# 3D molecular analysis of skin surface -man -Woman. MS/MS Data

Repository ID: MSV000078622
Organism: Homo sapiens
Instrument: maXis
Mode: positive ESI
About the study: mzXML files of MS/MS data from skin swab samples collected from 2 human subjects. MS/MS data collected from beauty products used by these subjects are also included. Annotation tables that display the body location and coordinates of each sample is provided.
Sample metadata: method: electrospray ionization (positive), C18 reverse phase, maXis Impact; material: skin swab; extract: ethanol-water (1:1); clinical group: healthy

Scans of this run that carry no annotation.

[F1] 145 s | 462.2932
108.8941:27|137.0523:26|172.0490:25|189.0573:27|191.0684:34|220.1401:25|241.1443:28|251.1453:29|291.0402:29|320.1192:27|322.7953:42|358.0560:32|386.2891:31|393.2158:25|425.1413:26|445.2683:100|446.2795:30|462.2880:30

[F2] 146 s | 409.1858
177.1108:14|193.0818:13|195.1198:13|217.1064:13|239.1511:11|250.0694:14|251.1311:15|261.1412:21|276.1447:13|287.1591:13|304.0987:21|349.1607:13|365.2316:12|391.0995:13|391.2412:12|403.1717:14|407.2488:11|409.1820:100

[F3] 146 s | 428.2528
189.0573:12|207.0818:11|229.1479:13|232.0703:16|241.1467:14|243.1378:14|261.1298:23|281.1375:17|305.1614:12|307.1186:13|345.3594:11|358.0975:13|367.1930:11|369.1214:14|385.2273:10|393.2029:14|411.2212:100|412.2268:14

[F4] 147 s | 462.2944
114.0289:48|189.1120:45|204.9679:43|209.0798:48|210.0882:69|237.0690:58|237.8357:46|240.1339:49|279.1179:45|292.9753:58|293.0946:45|295.1732:54|312.0664:67|356.6716:43|376.0783:53|387.1032:45|415.6626:51|445.2683:100

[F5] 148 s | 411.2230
99.0468:30|102.9467:30|114.0523:33|190.0684:31|197.0510:30|231.0105:29|261.1316:35|278.1523:38|287.1502:27|304.1751:26|305.1790:29|353.1511:25|353.2109:28|376.2558:47|385.2260:32|394.2150:29|398.0293:41|409.1814:100

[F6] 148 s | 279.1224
94.0741:41|110.9724:37|120.0804:59|121.0293:29|149.0195:31|189.0847:33|193.1565:28|204.0114:31|209.0770:29|218.9577:31|219.0991:33|225.1497:32|227.0499:36|233.1053:22|245.1154:50|257.0824:38|259.0999:41|279.1219:100

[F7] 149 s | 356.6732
78.0741:26|120.0809:31|151.0085:24|164.0443:29|181.0523:28|205.0895:28|209.0826:22|211.0932:22|243.1625:23|248.2692:24|257.0504:22|293.0331:22|299.0597:24|299.1492:25|316.0445:23|331.1150:23|342.1344:27|356.6734:100

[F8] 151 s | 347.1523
129.1028:41|167.0736:43|175.0712:57|197.0577:40|205.0685:37|211.0743:100|214.1635:37|225.1228:42|240.1401:41|251.1069:57|265.1173:39|279.1023:49|293.1142:84|303.1260:59|305.2520:41|311.1308:61|329.1384:92|329.1696:40

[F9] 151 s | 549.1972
133.9734:21|226.1572:23|308.1448:30|391.1271:24|395.1085:29|456.0916:23|466.6629:35|490.0438:23|504.6675:29|507.1160:22|507.4970:28|509.4851:21|512.1659:23|519.1662:26|526.4911:22|526.9851:23|532.0829:21|549.1942:100

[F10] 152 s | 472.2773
106.8684:13|140.0720:10|152.0473:11|157.1046:11|181.1060:10|207.1048:11|239.1491:10|283.1557:10|301.1664:12|341.0496:10|352.0899:13|437.2437:14|455.2494:100|456.2481:33|457.2587:13|469.3841:14|470.2210:11|472.2721:18

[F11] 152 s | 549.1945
173.0321:28|182.0690:24|207.0360:24|250.9640:26|265.1444:23|269.1323:26|294.9101:24|297.9390:28|321.9308:27|357.1041:25|407.1175:23|437.2455:34|508.1969:23|516.1598:28|526.9951:29|527.4795:23|528.5312:32|549.1890:100

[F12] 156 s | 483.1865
94.0432:9|99.9799:10|122.0451:9|137.0570:9|185.0648:9|195.0837:9|207.0704:11|208.0883:10|263.1423:10|267.0858:9|283.0963:10|315.1192:17|463.0031:9|469.1168:10|480.1685:10|480.6876:12|481.2724:11|483.1826:100

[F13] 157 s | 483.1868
137.0600:50|155.1401:18|161.9988:16|194.0719:15|205.0648:18|213.0553:15|225.0912:15|226.9870:15|282.0859:19|315.0689:15|315.1234:49|351.1829:15|378.0646:21|433.1601:21|463.1871:28|475.8391:19|476.1994:17|483.1812:100

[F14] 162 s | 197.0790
103.0497:71|112.9899:76|119.0842:74|125.0357:82|126.9904:84|140.1072:86|152.9713:100|153.1412:78|175.1115:12|195.0307:67

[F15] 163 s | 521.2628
111.0772:6|130.0475:7|133.0903:8|162.0520:8|176.0239:7|182.0660:7|197.0370:6|217.0800:8|277.1077:7|336.0438:6|385.6988:7|428.6736:7|440.4514:7|460.2910:7|479.4883:6|518.2143:7|519.2477:7|521.2586:100

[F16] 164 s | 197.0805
144.9708:35|151.0428:35|156.9649:67|178.0762:54|181.0925:52|195.0960:46|195.1308:29|197.0771:100

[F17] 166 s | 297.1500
109.0250:40|120.0634:37|124.0495:37|160.9897:40|161.0882:38|174.1279:41|211.0737:43|225.0932:40|239.0915:64|242.0992:43|251.0395:46|259.1190:40|265.1183:45|265.2155:38|279.1385:100|279.1654:48|295.1594:40|295.2595:41

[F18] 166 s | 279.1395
99.0428:43|107.0495:39|128.0647:47|149.0195:45|151.0696:48|167.1070:52|173.0869:43|179.0095:62|194.9612:40|211.0787:76|212.0774:50|221.0466:52|223.1444:44|224.1295:51|243.0601:52|263.2196:47|277.2202:46|279.1397:100

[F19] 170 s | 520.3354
133.0871:16|149.0948:4|161.1387:4|177.1122:9|198.9889:4|219.1029:9|221.1400:6|279.0490:6|279.1371:6|281.1440:6|283.1699:6|309.1873:13|353.2204:5|459.7327:4|485.2945:5|503.3064:100|504.3083:26|520.3336:45

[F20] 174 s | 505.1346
123.0387:5|190.9666:6|192.0434:7|200.0642:6|224.0730:7|231.0558:7|252.1444:7|263.1163:7|265.1605:7|343.1554:8|430.2697:6|440.6560:6|441.1449:6|443.1578:7|487.1906:7|502.1223:6|503.3003:6|505.1315:100

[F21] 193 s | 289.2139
116.1039:8|123.0387:10|143.9781:8|159.1140:7|160.1298:8|161.0579:8|170.1534:100|171.0195:7|171.1567:24|191.0821:9|221.1867:7|222.1170:10|241.0352:8|244.1873:10|248.0341:7|253.1123:10|269.1582:7|289.2111:31

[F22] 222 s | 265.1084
86.9618:29|97.0643:32|102.0501:34|115.0541:70|134.1140:34|155.0571:36|156.0561:37|173.0605:36|177.0109:38|190.0738:41|191.1069:30|203.0679:34|204.1766:33|206.0835:36|216.1544:31|217.0882:100|223.1326:35|235.0970:31

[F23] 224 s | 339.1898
81.0724:17|155.0410:22|173.0608:17|187.0759:16|223.0999:16|233.1479:14|247.0041:17|248.7556:15|265.0406:16|265.1443:14|280.1406:14|288.1649:14|306.8814:21|322.3200:14|328.2135:18|337.1561:25|337.1899:16|339.1863:100

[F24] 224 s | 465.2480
95.0863:34|123.0453:32|162.0672:33|177.1120:37|188.1062:31|195.0280:39|199.1518:39|203.1144:38|235.1333:32|265.1411:32|307.1686:100|308.7425:39|345.2152:32|391.1788:36|396.7162:43|407.1575:32|463.2628:40|465.2425:90

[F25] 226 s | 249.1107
98.9122:46|120.0983:45|133.0582:23|136.9638:41|137.0942:32|143.0054:37|145.0187:100|158.9985:46|177.0075:63|189.0819:43|191.0656:34|209.0986:67|229.0996:62|231.1374:48|242.1178:72|249.1097:39

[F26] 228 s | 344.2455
123.1159:12|125.9028:11|141.1385:9|147.0847:11|163.0695:13|214.9826:9|219.0637:12|238.1611:12|242.0404:9|242.1178:9|249.1480:9|279.8109:9|285.1767:9|294.0526:11|308.1761:9|311.2312:9|341.2368:9|344.2437:100

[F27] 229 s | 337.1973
75.9122:50|107.0886:49|121.0993:48|128.0647:35|142.0289:73|165.1038:50|167.0478:37|171.1080:35|225.1168:41|259.1542:33|279.0789:39|295.1936:34|301.1766:38|305.1963:36|335.1807:100|335.2353:44|335.2671:46|337.1953:59

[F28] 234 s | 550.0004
133.0835:100|177.1272:41|181.0524:44|221.1335:38|265.1622:46|294.8519:47|315.1273:38|343.1071:41|473.1210:42|474.1172:46|502.1805:41|505.9784:39|507.1654:38|534.3117:41|535.3196:58|547.2152:39|548.3286:42|549.9971:85

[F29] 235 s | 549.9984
221.1327:81|223.1412:81|243.1482:99|263.3036:78|265.1605:100|287.6921:76|311.1073:72|391.2254:84|439.1658:76|508.1831:72|521.2495:94|527.0027:99|527.5157:78|535.2826:82|537.1721:72|546.6647:82|547.2830:74|547.4288:74

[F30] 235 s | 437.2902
134.1117:39|170.0942:37|175.1142:32|184.0801:35|196.0326:35|199.9361:36|203.0690:32|235.1028:32|253.2200:32|257.0983:34|279.0890:40|293.0843:38|350.1729:34|383.1195:35|417.2992:40|419.1755:45|435.2608:68|437.2878:100

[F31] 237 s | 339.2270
135.0027:12|160.0819:15|184.9695:14|218.0810:15|244.9907:15|259.1318:13|259.1735:15|263.0905:12|265.1507:16|281.1674:14|285.1223:13|293.0536:13|303.2004:14|307.1429:15|323.1280:12|337.1135:17|337.1901:11|339.2241:100

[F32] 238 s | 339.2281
109.0645:21|129.9953:24|179.1108:22|199.0648:19|202.0976:21|221.0359:20|226.8761:23|257.1017:27|298.0799:26|299.1976:24|303.1625:21|304.2272:24|320.1978:20|321.1493:29|321.1850:20|337.0955:22|337.1955:50|339.2261:100

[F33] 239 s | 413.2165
109.0251:20|123.0498:18|133.0986:20|164.0444:19|177.1665:20|180.0603:19|185.0617:20|195.1060:22|212.0918:19|337.1906:22|359.2322:19|377.2295:19|379.2321:25|395.2748:21|411.2135:23|411.2641:29|411.3379:30|413.2109:100

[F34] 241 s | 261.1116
89.0679:25|108.0175:28|111.0207:31|125.0224:30|127.0533:23|139.0258:20|190.7715:18|203.1230:35|206.0950:44|207.0904:26|207.1534:40|209.1490:30|215.2455:24|221.1128:18|222.1497:24|233.0780:25|258.8533:13|261.1095:100

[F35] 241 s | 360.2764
139.9660:18|153.8613:15|162.0647:17|164.0648:18|167.0647:18|176.0663:19|185.0725:20|203.0606:17|253.1061:17|271.2127:20|280.2406:15|283.1945:17|308.2182:15|321.0993:19|358.1390:16|358.2606:37|358.2897:20|360.2717:100

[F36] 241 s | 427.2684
121.0643:17|125.0936:14|143.0650:12|205.0506:11|220.1019:15|221.1098:12|223.1327:12|241.1466:12|249.1764:11|261.1284:13|293.2037:14|297.1906:11|307.7118:13|323.0673:13|366.1908:12|386.1133:14|394.7131:14|427.2664:100

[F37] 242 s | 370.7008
109.0998:24|151.1186:28|155.0112:28|184.0711:21|237.1088:24|245.0936:24|272.1639:24|280.9839:22|297.1836:24|309.1762:23|312.0980:21|333.2405:22|337.2305:28|352.2428:24|355.0685:26|362.1877:53|369.1748:26|370.6956:100

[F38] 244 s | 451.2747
88.8707:36|149.1021:37|203.1144:39|214.0557:42|243.1594:34|245.1402:48|249.1166:44|250.1228:35|331.0425:38|335.1859:38|355.2372:40|385.1099:37|413.1318:50|413.1667:37|430.2282:34|431.2693:38|432.2639:33|449.2559:100

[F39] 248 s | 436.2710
103.0517:7|121.1015:8|123.0431:11|133.0787:9|133.1041:9|181.0497:8|187.1603:10|221.1186:9|231.1254:12|245.1423:7|271.2126:8|338.3388:8|375.2220:8|391.1192:8|419.2874:7|433.2088:18|434.2158:25|436.2689:100

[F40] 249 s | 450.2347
111.0452:10|133.0835:5|155.0722:18|219.7536:5|227.1406:5|291.1456:5|295.1561:5|305.1686:5|309.1868:5|310.1814:5|391.3515:5|413.2196:7|421.6648:5|433.2072:100|434.2089:23|434.2609:5|435.2225:11|450.2352:22

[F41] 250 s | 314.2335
164.9735:26|165.0655:24|185.0535:20|199.1350:29|213.1570:20|217.0595:17|219.0814:22|243.0633:27|245.7764:16|250.1890:20|253.1952:30|255.1611:22|261.0416:24|271.0881:19|273.0775:24|278.2253:33|297.1871:20|314.2331:100

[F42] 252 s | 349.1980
117.9035:20|153.0304:29|155.1087:37|160.1373:20|173.1210:29|195.1323:21|226.1631:21|234.1181:29|253.1978:24|260.2061:22|277.2184:45|295.2314:23|315.1889:21|329.2418:20|331.1548:26|334.1530:21|347.1838:51|349.1998:100

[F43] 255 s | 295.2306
105.0534:57|125.0958:52|125.1314:45|137.1199:52|152.1135:45|155.1104:53|159.8000:58|160.1317:68|161.1327:43|195.1003:51|225.0840:44|252.1571:42|252.9794:53|260.9836:41|277.2183:86|293.1709:47|293.2033:71|293.2453:100

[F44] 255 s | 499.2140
149.0244:41|161.1311:40|189.1011:39|213.0989:34|217.0739:35|264.1665:35|267.1280:39|335.2344:34|355.3611:40|385.1756:46|394.2307:34|415.1476:35|423.2436:35|445.2592:35|495.8142:35|497.2305:100|497.2664:82|499.2115:80

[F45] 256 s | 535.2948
130.0384:68|193.1040:61|228.1459:62|245.0750:62|261.1188:58|267.1476:55|277.1475:55|288.2022:55|293.0776:58|309.1734:56|311.1636:64|321.1778:74|334.1605:58|337.1905:54|344.0257:62|417.1531:62|525.2969:54|533.2584:100

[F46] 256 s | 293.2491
98.9934:63|135.0854:61|142.0172:49|150.0782:61|160.1332:100|161.1394:46|169.0163:56|191.1042:76|205.0250:60|230.9954:48|235.1304:47|255.7790:66|262.1360:52|263.1307:74|272.0885:59|274.2232:49|277.1840:56|278.1855:47

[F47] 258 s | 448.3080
131.1072:37|156.9076:34|157.1021:34|195.1253:42|246.1385:34|270.0602:40|280.2106:34|337.2549:50|345.2004:42|355.1436:45|372.0368:34|389.1852:35|412.2836:73|413.2849:64|429.2298:34|429.2535:100|430.2367:34|430.2996:78

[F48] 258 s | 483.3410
126.8358:64|183.1148:71|187.0460:64|209.0453:72|209.1547:79|306.3622:65|337.1173:65|369.2399:76|376.1127:80|378.1924:76|403.4834:77|412.2899:68|422.1635:68|448.3165:100|466.3250:83|467.2995:71|481.2429:80|481.4295:89

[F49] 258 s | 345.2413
128.9604:46|130.0513:100|132.0592:45|177.1241:39|178.0576:39|203.1797:69|216.0462:34|224.1028:41|242.1613:40|273.1860:36|275.2028:35|283.1432:37|289.7076:48|298.1485:39|301.1145:34|311.1846:41|327.2303:50|328.2178:40

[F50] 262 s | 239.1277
95.0863:14|131.0161:14|139.0938:2|158.0338:10|163.0714:10|214.0848:16|223.1236:11|224.0491:16|226.0823:15|237.1520:13|239.1243:100

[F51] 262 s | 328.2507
107.0516:15|111.1255:20|130.0474:18|182.1196:15|185.0561:14|213.1599:13|226.2110:15|227.1068:17|229.1057:16|235.1302:16|248.9125:13|269.1714:27|270.1844:14|285.2836:20|287.1050:14|303.3148:14|319.1159:13|328.2485:100

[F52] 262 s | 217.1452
97.0996:33|106.9960:36|125.0905:20|126.1039:23|135.0444:24|143.1105:29|145.0451:23|153.0939:28|171.1042:25|171.1366:24|172.1430:25|173.1943:19|174.9825:19|177.0885:63|178.1186:20|199.1331:100|200.1393:20|201.0633:21

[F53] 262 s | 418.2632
119.0863:10|155.0880:9|181.0482:12|203.0718:8|209.0782:9|217.0799:9|243.2184:10|261.2155:13|279.2316:25|287.1489:8|297.2448:46|316.1967:8|337.1793:9|400.2489:10|402.2570:17|416.2371:12|416.2997:8|418.2624:100

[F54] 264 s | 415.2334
116.0717:8|125.1002:8|167.1430:8|171.0988:14|180.1349:8|207.0674:9|209.1085:8|227.1280:18|233.0718:8|261.1411:9|297.2421:33|334.8409:8|335.2343:9|338.1776:10|364.2660:8|397.2280:8|413.2806:13|415.2329:100

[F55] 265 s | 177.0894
151.0818:39|151.1650:54|157.9838:46|158.0013:30|158.1199:100|159.0807:42|175.1194:44|177.0920:50

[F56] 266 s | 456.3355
133.0811:26|135.0814:23|147.0436:23|231.1041:26|262.0778:24|266.1855:33|270.7899:35|286.0842:23|305.1302:30|320.1405:23|323.1494:23|344.1214:29|354.1951:23|438.2320:24|448.7978:31|453.2610:27|454.3180:27|456.3323:100

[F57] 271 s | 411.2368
99.0805:13|100.0874:16|111.0416:13|121.0686:17|132.0935:17|135.0837:16|144.1022:15|193.0486:13|240.1554:13|336.1459:14|337.2487:13|345.2373:14|351.2186:19|370.2156:14|395.2705:13|409.2472:18|409.6992:13|411.2330:100

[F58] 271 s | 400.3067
111.9873:65|140.0790:63|161.1362:77|161.8696:63|174.0334:62|225.1078:62|243.0787:74|270.1975:78|270.2471:100|283.1632:66|289.1860:75|326.0753:68|336.2590:75|385.0892:66|386.1913:63|390.1829:65|393.7171:92|398.2624:74

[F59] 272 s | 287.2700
119.0602:11|121.0993:11|139.1196:17|162.9525:9|181.0629:16|194.0009:13|212.1846:10|226.2162:100|227.1444:10|227.1848:9|227.2242:20|231.0980:15|243.0228:12|244.1254:17|251.9358:14|270.1876:10|271.2438:12|287.2718:45

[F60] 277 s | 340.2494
75.9955:8|102.0903:9|142.0431:10|142.9340:10|151.1112:11|157.0496:9|161.0932:9|207.0530:8|221.0860:13|227.1188:12|231.0829:10|277.2202:8|281.1540:11|281.1752:8|309.9534:11|337.1938:8|338.1483:8|340.2479:100

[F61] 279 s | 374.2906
111.0436:12|122.0362:16|180.9130:11|187.0512:15|193.0872:14|211.1364:12|214.9154:10|219.1814:12|221.1510:14|231.2069:11|297.1971:11|300.1033:16|317.6633:12|337.1206:14|340.2301:11|353.1096:14|372.2754:16|374.2900:100

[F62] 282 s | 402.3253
112.9983:15|125.0913:13|147.0846:15|154.8526:18|155.0409:16|205.1388:14|215.1198:13|219.0754:15|226.1810:14|267.1637:14|270.2427:100|271.2450:37|293.2034:14|314.6588:13|341.7259:13|381.0149:14|400.1959:14|400.2397:16

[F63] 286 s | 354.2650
137.9927:15|141.0557:12|144.0663:20|211.1451:19|219.1873:11|264.9918:12|268.0850:14|285.1154:15|292.9138:13|293.1830:15|293.7966:14|295.1914:40|299.2351:11|345.6513:17|346.1584:18|352.1866:12|352.2963:18|354.2615:100

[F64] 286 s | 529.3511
111.0897:39|125.0935:44|151.0720:43|156.0809:50|186.1297:43|212.0773:40|309.1760:50|319.1939:58|319.2295:47|421.6848:50|439.0613:45|455.2374:51|470.2161:44|480.8179:52|493.3004:42|494.1137:47|527.3040:100|529.3536:73

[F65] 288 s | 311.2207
97.0642:34|106.9650:40|110.9597:31|118.0893:39|125.0979:32|161.0956:31|177.0524:35|209.1256:33|211.2492:34|212.0396:45|215.9172:39|226.0582:47|236.2238:34|255.2442:31|272.1406:39|275.1958:39|290.1714:47|311.2210:100

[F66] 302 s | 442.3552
121.1036:14|133.0764:17|139.0725:15|213.0812:14|214.1108:15|246.1662:17|257.1140:17|290.1206:13|306.3235:15|327.2692:14|333.7199:14|378.1145:16|386.2261:14|387.2124:15|423.2846:15|439.3240:25|440.3312:55|442.3525:100

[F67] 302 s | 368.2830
110.0705:8|119.0862:7|127.1069:9|144.1045:7|144.8508:7|148.1218:7|161.1234:7|163.0464:7|173.0815:8|182.1221:7|189.1583:8|313.0793:7|323.2206:7|326.2690:7|335.2595:7|366.1978:7|366.2645:22|368.2791:100

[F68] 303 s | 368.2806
107.0473:5|108.9376:5|133.1016:6|144.1035:5|163.1532:5|164.1537:5|181.0494:5|185.2184:6|205.8404:6|260.1380:5|275.1165:6|283.2398:7|284.8901:6|303.8970:6|333.2401:5|335.1429:8|366.2671:31|368.2796:100

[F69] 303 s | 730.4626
110.9890:33|111.0813:29|142.0881:34|171.1387:66|229.1566:32|243.1529:31|261.1537:29|319.0622:33|319.1937:31|363.2219:34|412.1677:31|419.2401:31|441.2112:38|449.0756:30|535.2497:31|713.4404:73|714.4453:31|730.4568:100

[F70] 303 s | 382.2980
161.0147:24|177.0947:27|256.2658:28|257.0948:30|285.0715:28|297.1866:20|306.1145:20|325.0909:32|335.6932:37|341.1996:25|353.9850:29|357.9953:25|365.2805:22|377.2132:19|379.7091:41|380.1992:70|380.2750:22|382.2930:100

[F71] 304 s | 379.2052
165.0883:11|171.1338:14|219.1135:15|232.2064:11|252.0493:15|263.1128:12|279.2216:11|319.1787:11|321.2093:13|322.1394:11|335.6567:11|341.1739:11|368.2190:11|376.2838:11|376.6839:12|377.1491:17|377.2382:24|379.2009:100

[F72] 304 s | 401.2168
99.0447:12|109.1309:11|133.0787:12|171.1406:21|271.2451:12|275.9325:12|285.1691:12|303.1412:13|315.1816:12|318.3446:15|323.1849:11|338.1956:12|344.2319:13|390.7229:13|398.2075:14|399.2353:11|399.2664:13|401.2136:100

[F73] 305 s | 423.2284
133.0925:5|170.8138:5|171.1367:12|172.1423:6|186.0916:6|262.1356:4|263.1443:4|265.2056:4|275.1133:5|296.1584:6|406.6712:5|412.2456:5|420.7154:9|420.7478:5|421.2205:6|421.2559:7|421.6692:4|423.2274:100

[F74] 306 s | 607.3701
131.0707:60|197.0815:57|218.1631:55|221.1658:57|223.0938:52|229.0573:62|245.0903:55|263.1839:59|291.2030:67|340.1163:56|359.0506:50|381.1236:58|569.2416:56|578.7250:56|604.3160:100|604.3827:52|604.9941:67|605.2628:48
